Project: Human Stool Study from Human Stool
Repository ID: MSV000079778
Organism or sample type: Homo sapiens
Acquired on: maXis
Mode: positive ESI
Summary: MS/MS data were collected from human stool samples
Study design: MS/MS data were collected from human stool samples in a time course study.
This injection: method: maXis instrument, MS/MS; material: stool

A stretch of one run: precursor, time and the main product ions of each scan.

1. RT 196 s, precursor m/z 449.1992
# 30-100%
449.1973
# 5-30%
84.0429 100.0883 112.0849 120.0803 132.1055 136.0745 162.0854 173.1295 175.0835 178.8881 184.7902 189.1169 207.1174 211.0453 213.0720 215.1390 233.0854 235.1047 253.0482 272.1183 286.0993 293.1255 296.1083 298.1084 302.1719 303.1817 310.1224 312.1560 318.1053 327.6595 331.2078 348.1096 350.1837 376.0464 447.1739

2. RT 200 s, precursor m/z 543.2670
# 30-100%
279.1344
# 5-30%
110.0719 146.0684 157.1356 166.0642 171.1518 182.0820 187.0714 195.0872 215.1359 229.1506 233.1332 261.0800 265.1300 276.1500 277.1416 280.1413 281.1457 282.1399 292.2147 294.1582 302.0946 306.1188 318.1976 324.1368 336.2048 337.2075 385.1995 439.1537 476.2227 477.2202 482.1931 510.1960 511.1876 522.2656 540.2092

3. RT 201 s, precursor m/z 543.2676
# 30-100%
110.0716 279.1335
# 5-30%
136.0760 138.0674 155.0787 171.1492 182.0836 195.0857 233.1313 280.1361 286.1383 296.1392 306.1157 318.1893 322.1474 324.1288 336.2026 337.2085 360.1740 363.1294 393.2243 394.2238 421.1518 423.2057 439.1558 441.1552 476.2055 482.1870 482.2020 483.2077 492.1862 510.1951 511.2037 538.2318 543.2596
# 0-5%
345.1428

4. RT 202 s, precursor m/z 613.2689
# 30-100%
613.2682
# 5-30%
102.0206 132.1033 136.0742 137.0260 159.0940 169.0704 171.0756 197.1302 213.0716 215.1384 216.1350 219.0772 219.1083 240.0931 249.0486 263.1022 270.1087 301.1296 304.0930 305.1337 306.1659 312.1163 314.1790 336.0241 341.2144 369.8243 392.6506 401.1767 409.1588 411.0427 417.1725 539.5486 547.3241 611.2513 611.3386

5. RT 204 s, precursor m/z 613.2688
# 30-100%
613.2682
# 5-30%
79.0571 100.8974 107.0490 110.0738 131.0909 136.0764 152.1087 161.0622 173.0924 217.1145 231.1082 251.1012 261.0569 274.1768 306.9768 308.1227 311.1738 316.1439 347.2183 353.7342 358.0240 364.0974 374.1219 382.1889 396.3539 398.4325 399.1320 417.1723 417.2480 418.1746 469.7650 502.5435 565.9322 594.2919 611.2421

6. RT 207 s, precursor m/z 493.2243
# 30-100%
493.2230
# 5-30%
121.0834 129.1016 136.0776 140.0732 160.0598 164.0731 182.0820 187.1451 190.0696 195.0806 206.9792 210.1224 234.1247 239.0901 261.0312 272.0792 279.1238 281.1140 297.1298 298.0092 301.1304 317.1172 331.1303 337.8814 341.1443 353.2227 354.1320 355.1468 376.6560 380.0468 385.1660 413.1335 423.0826 454.7435 469.2783

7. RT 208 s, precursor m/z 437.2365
# 30-100%
437.2385
# 5-30%
96.9202 101.0372 120.0795 123.0942 136.0748 141.9677 163.1299 175.0909 176.1103 178.1473 186.0496 187.1052 199.1308 229.9825 230.0639 257.0533 264.1180 288.1478 296.1200 307.9563 316.1632 333.1083 337.1512 342.1001 354.0447 362.1452 375.3417 375.8926 379.1794 386.1278 389.1295 389.6787 421.1959 435.1490 435.1851

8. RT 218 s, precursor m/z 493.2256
# 30-100%
493.2250
# 5-30%
108.0434 120.0815 130.0523 136.0729 156.0138 173.1279 185.1612 186.0809 187.1451 188.1480 235.0984 257.1949 260.0848 279.1330 287.0981 292.9883 295.1919 302.0732 310.0388 319.1275 320.1679 330.1381 342.2104 343.2002 344.1325 345.1562 347.2110 358.9509 369.6524 374.9556 376.9592 404.1902 419.1889 452.2461 469.2353

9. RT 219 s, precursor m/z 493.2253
# 30-100%
493.2261
# 5-30%
120.0803 129.1061 131.0044 144.0836 156.0117 158.0168 159.1078 173.1287 176.1208 184.1037 187.1075 188.0690 211.1451 213.0852 215.1363 215.9831 219.1496 227.1127 230.1061 240.1351 257.1321 270.1303 279.1366 286.1202 328.1511 331.2244 343.1965 354.2073 356.9516 358.9499 376.9663 384.2357 419.1939 478.2124 491.1908

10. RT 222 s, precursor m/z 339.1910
# 30-100%
181.0974 196.0977
# 5-30%
100.8915 110.0726 112.0829 120.0878 121.0856 126.0908 136.0760 137.0631 137.0837 146.0612 148.0735 151.0735 154.0841 163.0863 164.0732 165.0605 166.1247 181.1357 182.0815 196.0323 197.0809 198.0857 198.1016 214.1017 229.1595 246.1569 255.1036 256.1060 265.0837 275.1521
# 0-5%
128.0604 228.0664 240.1087 296.1762

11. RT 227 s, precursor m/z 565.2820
# 30-100%
565.2849
# 5-30%
126.0916 156.0120 175.1197 285.0214
# 0-5%
110.0675 120.0793 136.0790 143.1181 171.1079 186.1009 191.0830 192.0945 209.0920 213.1333 250.1099 251.1113 264.1071 272.1682 304.1148 313.1965 316.1337 320.0796 343.0894 349.1468 361.0012 374.3446 432.8857 438.4702 448.1420 458.9024 470.7216 495.7574 503.2456 557.2814 562.2947

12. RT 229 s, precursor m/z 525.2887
# 30-100%
525.2881
# 5-30%
129.1041 136.0784 159.0869 229.1492 308.2029 370.1683
# 0-5%
143.1179 161.0932 167.0475 176.1181 181.0722 193.0999 207.1021 224.1447 239.0891 241.1044 244.0578 249.1332 254.0960 265.1170 285.1274 320.3891 349.1484 377.0910 379.1559 383.7292 384.9684 412.1828 415.2606 420.0704 434.7281 455.2351 467.2436 484.7109 508.4828

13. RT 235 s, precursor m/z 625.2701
# 30-100%
622.0309 625.2680
# 5-30%
184.0830 210.8982 212.1007 213.0818 215.1357 229.1543 245.1833 247.1356 248.0990 251.0791 269.0793 281.1122 302.0962 309.9582 328.2141 339.2272 340.1761 352.9383 360.9032 366.1662 370.9489 401.1966 406.1046 417.2397 433.2871 451.9205 462.2556 478.0210 478.1905 540.0004 545.2751 551.2260 552.2356 623.0295

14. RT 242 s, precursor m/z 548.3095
# 30-100%
136.0760 215.1385
# 5-30%
118.0678 120.0828 135.0855 136.1062 143.1203 171.1133 185.0987 187.1110 187.1416 196.1326 197.1276 200.1420 201.1238 207.0959 209.8490 215.1911 216.1406 219.1503 233.1364 248.1478 283.1382 299.1368 306.1712 310.2701 323.1422 323.1922 335.1232 341.0202 345.1535 420.2339 431.2378 486.9109 532.2328 533.1871

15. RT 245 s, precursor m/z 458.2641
# 30-100%
134.0618 136.0764 152.0724 173.0786 182.1177 201.1264
# 5-30%
120.0794 122.0957 123.0684 146.0911 150.0550 154.0875 154.1231 155.1217 156.0713 164.1087 166.0881 180.1021 183.1206 187.1099 215.1382 216.1028 238.1555 247.1813 261.1693 263.1302 268.1302 269.1184 279.0816 299.1271 305.1592 307.2001 315.1664 332.2230 415.2952 456.2316

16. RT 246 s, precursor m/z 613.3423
# 30-100%
613.3409
# 5-30%
185.0910 213.1558 215.1412
# 0-5%
120.0823 139.0390 141.0549 154.0940 155.0685 159.0780 167.0818 173.0811 173.1296 188.1107 194.0861 218.1205 229.1218 269.0435 280.1648 281.0956 298.1710 300.1565 313.1870 315.0985 339.2017 352.1098 364.2302 378.7459 383.1999 406.6898 411.0750 413.1845 524.1783 610.3253 611.3076 611.3439

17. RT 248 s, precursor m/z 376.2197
# 30-100%
120.0814
# 5-30%
103.0555 104.0544 121.0882 123.0478 129.1047 132.1041 161.0700 168.1153 172.1138 173.1210 185.1619 207.1163 217.1370 219.1494 220.1554 223.0554 229.1456 245.0910 252.1416 253.1453 255.0569 256.0961 261.1595 262.0732 268.1116 273.1507 275.0957 279.1647 284.1229 292.7854 310.1444 330.1578 358.1522 374.1534 374.1938

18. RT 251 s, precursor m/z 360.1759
# 30-100%
122.0664 136.0749 158.0717 178.0527 199.1804 304.1292 358.2357
# 5-30%
60.0606 129.1024 130.0868 159.1143 166.0521 171.1026 173.1334 177.9906 179.1780 184.0748 187.1023 194.0915 201.0975 203.0804 220.0888 225.9905 232.0336 245.1489 245.1899 247.0886 249.1225 265.0943 288.0970 299.1424 301.1087 353.7302 355.0811 357.6662 358.0973

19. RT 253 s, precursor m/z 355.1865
# 30-100%
196.0966
# 5-30%
60.9217 122.0657 126.0919 128.0746 130.0634 136.0777 138.0329 138.0529 138.0736 138.0927 140.1039 148.0398 150.0884 165.0726 166.0492 180.0660 184.0693 194.0878 195.1499 196.0479 196.1819 197.0987 198.0747 199.0325 199.1802 215.1468 223.0954 223.1251 226.0952 226.1183 228.0661 279.1027 313.1438 333.1370 355.1881

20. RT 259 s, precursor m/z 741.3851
# 30-100%
741.3841
# 0-5%
111.0401 120.0792 129.0591 140.0716 155.0781 159.0648 168.0658 182.0806 183.1127 190.0852 211.0995 214.1166 215.0775 249.0476 278.1561 325.9013 350.0534 392.1057 396.1624 409.1812 422.7047 425.9395 438.0567 443.8084 456.2051 458.0326 462.2581 480.6782 552.5333 553.3232 562.6670 597.1421 607.2293 636.3423 738.3503

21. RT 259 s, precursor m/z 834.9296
# 30-100%
132.1028 143.0837 143.1152 169.0601 171.1133 229.1176 229.1563 254.1492 257.1237 279.1382 300.1559 301.1538 318.1635 328.1593 427.2378 488.2670 511.2802 512.2737 543.2339 626.8162
# 5-30%
155.0731 172.1044 186.0834 187.0706 196.0948 303.1610 319.1666 463.2390 493.2670 498.7549 499.2558 527.7520 556.2700 568.3000 627.3077 628.3188

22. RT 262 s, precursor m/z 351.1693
# 30-100%
196.0973
# 5-30%
120.0816 126.0585 126.1003 130.0669 133.0896 136.0730 137.0467 146.0366 150.1195 155.0843 159.0917 162.0878 169.0649 174.1345 176.9894 182.1085 187.1102 194.1273 195.1145 202.0526 209.1004 219.0491 224.1057 227.0194 247.1383 248.1393 249.1611 259.0711 293.1627 307.1469 308.1325 323.1306 334.2125 349.2183 351.1666

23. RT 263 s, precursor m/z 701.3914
# 30-100%
701.3893
# 5-30%
129.1035 136.0943 141.0558 193.0911 196.0952 222.1253 234.1233 242.0401 244.1413 277.1399 288.1776 292.0203 333.0967 343.1611 344.1797 351.1650 354.0851 359.0978 360.1817 363.1757 380.0229 381.1280 392.1341 394.2941 397.1740 426.1415 442.6878 451.0909 466.2337 571.2207 573.1654 573.2749 608.2059 609.3486 698.3436

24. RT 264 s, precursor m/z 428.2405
# 30-100%
147.0435 157.1346 210.1089 410.2268 428.2436
# 5-30%
99.0450 105.0702 116.0697 128.0708 129.1070 135.1152 136.0768 147.1211 149.0579 164.1009 169.0775 180.0650 187.0838 201.0887 204.1461 208.0974 223.9690 239.1092 240.1069 265.0607 265.0898 273.1163 286.0492 287.0901 330.1287 339.1060 340.2087 365.1711 382.2322 426.1555 426.2113

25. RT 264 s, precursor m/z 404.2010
# 30-100%
404.2012
# 5-30%
130.0649 136.0792 140.0626 140.0808 149.0577 164.0660 166.0853 176.0678 177.0499 192.0822 193.0683 207.0467 214.1123 215.0685 219.1110 227.1110 234.0715 237.1237 241.1080 251.0852 298.0963 303.1314 305.1549 326.1793 328.0949 329.1497 331.1758 335.0879 341.1127 347.1801 356.0967 365.1486 388.2667 401.1896 401.6960

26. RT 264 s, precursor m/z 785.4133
# 30-100%
785.4144
# 0-5%
125.0608 155.0671 173.1255 210.1221 212.0571 228.1380 240.1575 249.1299 261.1573 277.1202 283.1753 305.1681 329.1721 336.1257 363.1039 397.1255 397.1729 445.2117 487.2282 488.2310 503.5326 510.3297 515.0566 533.1216 533.2043 563.7537 577.2322 577.2752 638.2057 742.7460 765.4186 781.2399 783.2625 783.3215 783.7253

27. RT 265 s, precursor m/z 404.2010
# 30-100%
111.0425 120.0801 136.0751 147.0450 205.0504 244.1277 261.1464 290.1088 304.1309 304.1609 338.1427 391.1834 401.6908 402.1274 404.2019
# 5-30%
47.9253 129.0731 136.0612 139.0400 139.0881 142.0386 144.0809 152.1454 153.0662 156.0986 178.1445 201.1337 229.0698 236.1104 244.2068 272.1357 281.1218 309.0977 333.1469 348.1790 363.0965

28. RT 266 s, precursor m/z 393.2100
# 30-100%
190.0869 351.1681
# 5-30%
91.0569 111.0414 117.0729 118.0661 120.0816 130.0643 131.0717 144.0824 146.0963 156.0756 162.0921 164.0722 194.0776 205.1351 289.1270 327.1571 352.1609
# 0-5%
103.0591 169.0289 172.1174 180.0980 217.0912 229.0887 233.0812 271.1223 279.1714 304.1517 313.2246 375.1892 391.1887

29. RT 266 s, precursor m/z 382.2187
# 30-100%
120.0820 129.0546 133.0896 140.0792 147.0441 147.1163 166.0867 177.1109 180.1054 189.0453 195.0838 208.0961 226.0964 227.0538 240.1166 245.0665 261.2141 299.1458 313.1961 321.1183 380.2413
# 5-30%
133.0232 135.1245 136.0783 159.0654 178.0907 187.0740 191.0725 192.1020 196.0906 198.0801 199.0905 263.0804 266.0488 303.1006 359.1739

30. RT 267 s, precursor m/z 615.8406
# 30-100%
159.0768 229.1536
# 5-30%
129.1049 131.0826 132.0843 155.0742 157.0940 166.0881 167.0065 181.0972 182.0955 183.1540 185.0964 199.1094 226.1561 230.1561 246.1091 258.1516 268.1241 286.1429 297.2170 307.2059 313.1806 330.2122 376.2233 377.2215 403.2330 412.2653 444.2834 472.2842 493.2857 494.3094 511.2857 536.2939 592.3393 598.3099
